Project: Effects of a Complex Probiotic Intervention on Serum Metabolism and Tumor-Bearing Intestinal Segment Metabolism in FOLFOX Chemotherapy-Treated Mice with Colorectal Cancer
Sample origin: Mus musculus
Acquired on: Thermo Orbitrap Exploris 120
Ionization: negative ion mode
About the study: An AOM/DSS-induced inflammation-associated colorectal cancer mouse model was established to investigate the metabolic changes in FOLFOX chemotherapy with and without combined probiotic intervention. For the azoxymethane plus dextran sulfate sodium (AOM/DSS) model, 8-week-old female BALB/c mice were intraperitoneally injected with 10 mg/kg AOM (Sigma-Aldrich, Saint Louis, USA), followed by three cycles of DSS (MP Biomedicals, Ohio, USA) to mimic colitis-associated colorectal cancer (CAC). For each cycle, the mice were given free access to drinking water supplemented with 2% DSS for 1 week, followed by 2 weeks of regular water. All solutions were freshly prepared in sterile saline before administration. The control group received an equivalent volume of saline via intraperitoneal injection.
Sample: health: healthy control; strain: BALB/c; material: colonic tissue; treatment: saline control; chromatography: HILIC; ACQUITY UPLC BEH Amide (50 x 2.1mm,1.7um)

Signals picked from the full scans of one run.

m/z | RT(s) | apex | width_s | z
393.239 | 25 | 1.8e6 | 2 | -
429.248 | 25 | 1.7e6 | 3 | -
455.263 | 25 | 1.7e6 | 3 | -
487.289 | 25 | 1.5e6 | 3 | -
525.268 | 25 | 1.3e6 | 3 | -
453.247 | 25 | 1.2e6 | 3 | -
457.279 | 25 | 1.1e6 | 3 | -
598.294 | 25 | 1.1e6 | 2 | -
461.273 | 25 | 9.8e5 | 3 | -
485.274 | 25 | 9.5e5 | 3 | -
479.264 | 25 | 7.7e5 | 3 | -
211.133 | 25 | 3.7e5 | 6 | -
111.008 | 26 | 1.6e6 | 3 | -
208.985 | 26 | 1.6e6 | 5 | -
269.211 | 26 | 1.4e6 | 5 | -
148.040 | 26 | 1.4e6 | 11 | -
379.224 | 26 | 1.0e6 | 5 | -
123.975 | 26 | 8.7e5 | 14 | -
423.219 | 26 | 7.5e5 | 5 | -
122.981 | 26 | 5.7e5 | 22 | -
422.217 | 26 | 5.5e5 | 3 | -
296.266 | 26 | 3.8e5 | 6 | -
130.087 | 26 | 3.7e5 | 39 | -
313.098 | 26 | 1.6e6 | 3 | -
267.195 | 26 | 1.2e6 | 4 | -
365.266 | 26 | 9.4e5 | 8 | -
239.164 | 26 | 8.8e5 | 4 | -
311.221 | 26 | 8.5e5 | 7 | -
269.943 | 26 | 8.3e5 | 3 | -
207.952 | 26 | 8.0e5 | 5 | -
162.939 | 26 | 6.6e5 | 3 | -
401.234 | 26 | 6.3e5 | 6 | -
248.972 | 26 | 3.7e5 | 12 | -
413.266 | 26 | 2.9e5 | 3 | -
641.328 | 27 | 1.7e6 | 3 | 1
243.196 | 27 | 1.3e6 | 5 | -
437.302 | 27 | 1.2e6 | 3 | 1
121.040 | 27 | 1.0e6 | 3 | -
401.208 | 27 | 9.5e5 | 8 | -
388.208 | 27 | 9.2e5 | 5 | -
134.894 | 27 | 8.9e5 | 5 | -
353.209 | 27 | 7.6e5 | 5 | -
404.183 | 27 | 6.7e5 | 7 | -
155.107 | 27 | 6.1e5 | 3 | -
180.841 | 27 | 6.1e5 | 4 | -
262.050 | 27 | 6.1e5 | 6 | -
199.133 | 27 | 5.7e5 | 8 | -
178.843 | 27 | 5.7e5 | 4 | -
122.969 | 27 | 5.6e5 | 9 | -
153.019 | 27 | 5.1e5 | 3 | -
387.250 | 27 | 4.0e5 | 3 | -
136.891 | 27 | 3.7e5 | 6 | -
376.221 | 27 | 3.0e5 | 6 | -
112.051 | 27 | 2.6e5 | 37 | -
297.152 | 27 | 2.3e5 | 8 | -
297.133 | 28 | 1.1e6 | 3 | -
213.149 | 28 | 1.1e6 | 6 | -
360.253 | 28 | 9.0e5 | 3 | -
83.025 | 28 | 5.7e5 | 9 | -
387.213 | 28 | 5.5e5 | 5 | -
173.118 | 28 | 5.2e5 | 4 | -
498.282 | 28 | 4.1e5 | 3 | -
229.144 | 28 | 3.5e5 | 4 | -
415.305 | 28 | 2.3e5 | 3 | -
265.180 | 28 | 1.1e6 | 5 | -
129.092 | 28 | 1.1e6 | 5 | -
158.060 | 28 | 9.2e5 | 10 | -
215.164 | 28 | 7.0e5 | 7 | -
395.255 | 28 | 5.6e5 | 3 | -
313.237 | 28 | 5.6e5 | 9 | -
293.247 | 28 | 2.3e5 | 3 | -
381.239 | 29 | 8.9e5 | 7 | -
623.282 | 29 | 7.4e5 | 3 | -
515.224 | 29 | 7.4e5 | 5 | -
143.991 | 29 | 6.9e5 | 8 | -
621.264 | 29 | 3.7e5 | 3 | -
495.256 | 29 | 3.4e5 | 5 | -
338.269 | 29 | 3.3e5 | 3 | -
531.198 | 29 | 3.2e5 | 4 | -
597.266 | 30 | 1.8e6 | 4 | 1
416.969 | 30 | 1.8e6 | 5 | -
344.985 | 30 | 1.8e6 | 5 | -
257.027 | 30 | 1.5e6 | 5 | -
210.985 | 30 | 1.3e6 | 5 | -
840.954 | 30 | 1.2e6 | 3 | 1
177.040 | 30 | 1.2e6 | 7 | -
644.936 | 30 | 1.2e6 | 5 | -
541.227 | 30 | 9.4e5 | 5 | 1
273.001 | 30 | 9.3e5 | 5 | -
135.029 | 30 | 8.8e5 | 6 | -
262.983 | 30 | 8.5e5 | 5 | -
856.929 | 30 | 7.5e5 | 3 | -
501.947 | 30 | 7.1e5 | 5 | -
343.991 | 30 | 6.7e5 | 5 | -
562.934 | 30 | 6.0e5 | 3 | -
666.287 | 30 | 5.9e5 | 6 | 1
824.981 | 30 | 5.5e5 | 3 | -
226.959 | 30 | 5.5e5 | 3 | -
251.999 | 30 | 4.7e5 | 7 | -
254.990 | 30 | 4.6e5 | 4 | -
818.972 | 30 | 4.6e5 | 3 | -
271.006 | 30 | 4.5e5 | 5 | -
330.996 | 30 | 4.5e5 | 5 | -
216.944 | 30 | 4.4e5 | 5 | -
563.209 | 30 | 3.9e5 | 4 | -
278.957 | 30 | 3.8e5 | 4 | -
387.193 | 30 | 3.8e5 | 13 | -
802.999 | 30 | 3.6e5 | 3 | -
571.250 | 30 | 2.8e5 | 4 | -
395.045 | 30 | 2.8e5 | 5 | -
713.940 | 30 | 2.5e5 | 5 | -
95.025 | 30 | 2.3e5 | 35 | -
482.998 | 30 | 2.3e5 | 4 | -
729.914 | 30 | 2.2e5 | 4 | -
122.983 | 30 | 2.2e5 | 22 | -
1068.923 | 30 | 2.0e5 | 3 | -
381.263 | 30 | 9.9e5 | 5 | 1
239.016 | 30 | 6.0e5 | 4 | -
591.008 | 30 | 6.0e5 | 4 | -
546.960 | 30 | 5.2e5 | 5 | -
214.995 | 30 | 4.7e5 | 4 | -
159.965 | 30 | 3.8e5 | 5 | -
164.035 | 30 | 3.3e5 | 7 | -
443.241 | 30 | 2.7e5 | 3 | -
334.967 | 30 | 2.6e5 | 3 | -
525.232 | 30 | 2.4e5 | 5 | -
219.174 | 30 | 2.4e5 | 35 | -
438.951 | 30 | 2.3e5 | 4 | -
413.162 | 30 | 2.3e5 | 6 | -
774.927 | 30 | 2.2e5 | 3 | -
296.007 | 31 | 1.1e6 | 5 | -
168.102 | 31 | 9.2e5 | 4 | -
485.973 | 31 | 4.4e5 | 5 | -
517.921 | 31 | 2.9e5 | 5 | -
904.560 | 32 | 1.5e6 | 3 | 1
199.022 | 32 | 1.5e6 | 5 | -
201.996 | 32 | 1.2e6 | 6 | -
106.041 | 32 | 7.8e5 | 10 | -
538.082 | 32 | 6.2e5 | 3 | -
111.947 | 32 | 6.0e5 | 39 | -
217.970 | 32 | 5.4e5 | 5 | -
777.546 | 32 | 5.0e5 | 3 | -
207.050 | 32 | 5.0e5 | 5 | -
185.117 | 32 | 5.0e5 | 10 | -
227.128 | 32 | 3.2e5 | 9 | -
187.133 | 32 | 3.1e5 | 5 | -
227.164 | 32 | 2.9e5 | 3 | -
91.028 | 32 | 1.9e5 | 4 | -
948.579 | 32 | 1.6e5 | 3 | -
115.076 | 32 | 1.5e6 | 4 | -
440.227 | 32 | 4.0e5 | 7 | -
198.933 | 32 | 3.7e5 | 5 | -
714.549 | 32 | 2.9e5 | 3 | -
121.991 | 32 | 2.5e5 | 21 | -
114.056 | 32 | 2.3e5 | 9 | -
193.022 | 33 | 9.6e5 | 3 | -
151.012 | 33 | 8.9e5 | 3 | -
137.986 | 33 | 7.8e5 | 3 | -
122.971 | 33 | 5.9e5 | 6 | -
163.039 | 33 | 4.7e5 | 13 | -
391.211 | 33 | 3.7e5 | 4 | -
381.030 | 33 | 3.5e5 | 4 | -
399.183 | 33 | 3.3e5 | 9 | -
406.114 | 33 | 3.2e5 | 8 | -
315.001 | 33 | 2.6e5 | 4 | -
261.002 | 34 | 1.7e6 | 3 | -
475.199 | 34 | 1.3e6 | 7 | -
248.079 | 34 | 1.3e6 | 4 | 2
194.048 | 34 | 1.3e6 | 4 | -
122.970 | 34 | 5.7e5 | 15 | -
477.214 | 34 | 5.7e5 | 7 | -
132.074 | 34 | 4.6e5 | 15 | -
543.242 | 34 | 2.7e5 | 3 | -
516.307 | 34 | 2.2e5 | 3 | -
938.535 | 34 | 1.1e6 | 5 | 1
962.536 | 34 | 9.8e5 | 3 | 1
998.594 | 34 | 9.6e5 | 3 | 1
964.549 | 34 | 8.9e5 | 3 | 1
101.024 | 34 | 7.6e5 | 31 | -
490.292 | 34 | 5.3e5 | 5 | -
966.565 | 34 | 4.1e5 | 3 | -
523.244 | 34 | 4.0e5 | 11 | 1
802.570 | 34 | 3.3e5 | 3 | -
241.071 | 34 | 2.7e5 | 3 | -
187.097 | 34 | 2.5e5 | 9 | -
409.108 | 34 | 1.8e5 | 5 | -
599.497 | 34 | 1.7e5 | 10 | -
936.521 | 35 | 1.1e6 | 4 | 1
871.576 | 35 | 9.5e5 | 4 | 1
940.550 | 35 | 8.6e5 | 8 | 1
918.593 | 35 | 7.6e5 | 3 | -
145.086 | 35 | 7.5e5 | 6 | -
852.610 | 35 | 7.0e5 | 4 | -
916.579 | 35 | 6.8e5 | 3 | -
835.512 | 35 | 4.8e5 | 3 | 1
848.578 | 35 | 4.4e5 | 5 | -
147.011 | 35 | 4.4e5 | 9 | -
809.505 | 35 | 3.8e5 | 6 | -
798.541 | 35 | 3.6e5 | 3 | -
800.556 | 35 | 2.6e5 | 3 | -
